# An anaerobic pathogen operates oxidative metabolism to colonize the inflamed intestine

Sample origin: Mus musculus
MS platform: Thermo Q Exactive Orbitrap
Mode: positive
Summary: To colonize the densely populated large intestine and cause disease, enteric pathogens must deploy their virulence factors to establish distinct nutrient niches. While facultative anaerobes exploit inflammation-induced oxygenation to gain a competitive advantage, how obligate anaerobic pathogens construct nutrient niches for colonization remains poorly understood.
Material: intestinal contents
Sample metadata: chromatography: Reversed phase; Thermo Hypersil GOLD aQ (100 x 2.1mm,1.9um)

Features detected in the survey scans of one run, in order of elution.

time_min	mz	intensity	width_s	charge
2.25	394.1279	9.6e5	4	1
2.25	393.7214	8.6e5	5	1
2.26	254.1387	1.1e6	4	-
2.27	330.1005	1.3e6	4	1
2.28	322.1068	1.9e6	4	1
2.28	303.1452	1.3e6	3	-
2.28	345.1824	9.5e5	3	2
2.29	347.1561	2.2e6	5	1
2.29	189.1235	2.0e6	4	1
2.29	413.1238	9.8e5	3	1
2.30	182.0926	1.2e6	4	1
2.31	263.1030	8.2e5	4	1
2.31	265.0853	3.2e6	4	-
2.31	253.1184	2.3e6	3	1
2.32	379.1282	3.2e6	5	1
2.32	247.1112	1.4e6	4	-
2.32	205.1079	1.3e6	3	2
2.33	380.1122	2.5e6	4	1
2.33	318.1660	1.7e6	4	1
2.34	187.1443	1.6e6	3	2
2.34	314.1445	2.7e6	4	1
2.34	276.1554	8.3e5	4	1
2.36	508.1710	9.2e5	4	1
2.36	311.1237	8.6e5	5	1
2.36	342.1660	9.1e6	5	1
2.36	118.0862	2.2e6	9	-
2.36	703.2894	1.0e6	4	1
2.39	196.1225	1.3e6	3	2
2.40	361.1718	7.0e6	4	1
2.40	256.1769	3.5e6	3	1
2.40	361.1981	1.3e6	3	1
2.40	255.1452	1.2e6	3	1
2.40	294.1448	1.2e6	4	-
2.42	306.1449	2.8e6	3	1
2.47	250.1286	4.3e6	4	1
2.47	162.0550	2.6e6	3	1
2.47	224.0555	2.3e6	3	1
2.47	118.0862	2.1e6	18	-
2.47	204.0868	1.9e6	4	1
2.47	272.1104	9.1e5	3	1
2.48	127.0502	6.1e6	2	-
2.49	127.0502	7.6e6	3	1
2.49	217.1548	7.2e6	4	1
2.49	243.0977	1.7e6	3	-
2.49	334.1608	1.3e6	4	1
2.49	215.1392	1.4e6	34	1
2.49	265.0795	8.8e5	4	1
2.50	332.6848	1.9e6	3	2
2.51	674.2628	1.1e6	6	1
2.52	415.1711	1.1e6	7	-
2.53	267.1340	2.3e6	4	1
2.53	304.1503	1.4e6	8	1
2.55	288.1428	1.7e6	4	2
2.55	279.1340	1.2e6	4	1
2.56	414.2023	8.3e5	4	1
2.58	433.1930	8.5e5	4	1
2.58	245.1497	9.6e5	16	1
2.60	281.1133	1.2e6	4	1
2.61	431.2501	1.0e6	4	1
2.63	297.1082	3.9e6	4	1
2.66	247.1290	5.7e6	4	1
2.67	276.1079	4.1e6	5	1
2.67	201.1473	9.1e5	4	2
2.68	245.0956	1.3e6	4	-
2.68	218.0959	8.7e5	4	1
2.70	361.1717	1.4e6	4	1
2.70	328.1867	9.3e5	4	1
2.71	346.1609	2.1e6	5	1
2.71	368.1428	8.8e5	5	1
2.72	128.1310	1.5e6	1	-
2.73	118.0862	2.1e6	3	-
2.74	362.1557	4.7e6	4	1
2.74	348.1764	1.3e6	4	1
2.74	279.1010	2.5e6	4	1
2.77	419.1771	2.6e6	5	-
2.77	127.1247	2.2e6	4	1
2.77	166.0864	1.2e6	1	-
2.78	173.1304	5.1e6	4	-
2.78	231.1340	2.2e6	5	-
2.79	328.1390	1.6e6	13	-
2.80	175.1399	5.1e6	1	-
2.80	118.0862	2.4e6	4	-
2.81	103.0543	1.5e6	1	-
2.82	100.0758	1.2e6	2	-
2.82	304.1502	8.4e5	4	1
2.83	334.1607	6.8e6	4	1
2.83	272.1240	1.6e6	4	1
2.84	100.0758	1.3e6	3	1
2.84	149.0598	1.0e6	3	-
2.84	103.0543	4.2e6	4	-
2.84	131.0492	1.3e6	4	-
2.85	331.1651	1.6e6	3	1
2.85	375.1873	2.0e6	4	-
2.85	188.0682	1.1e6	4	1
2.86	107.0491	9.4e5	4	-
2.86	449.1878	1.6e6	9	1
2.86	394.1279	9.7e5	5	1
2.89	260.0918	8.9e5	4	1
2.90	118.0862	2.3e6	3	-
2.90	362.1557	1.1e6	4	1
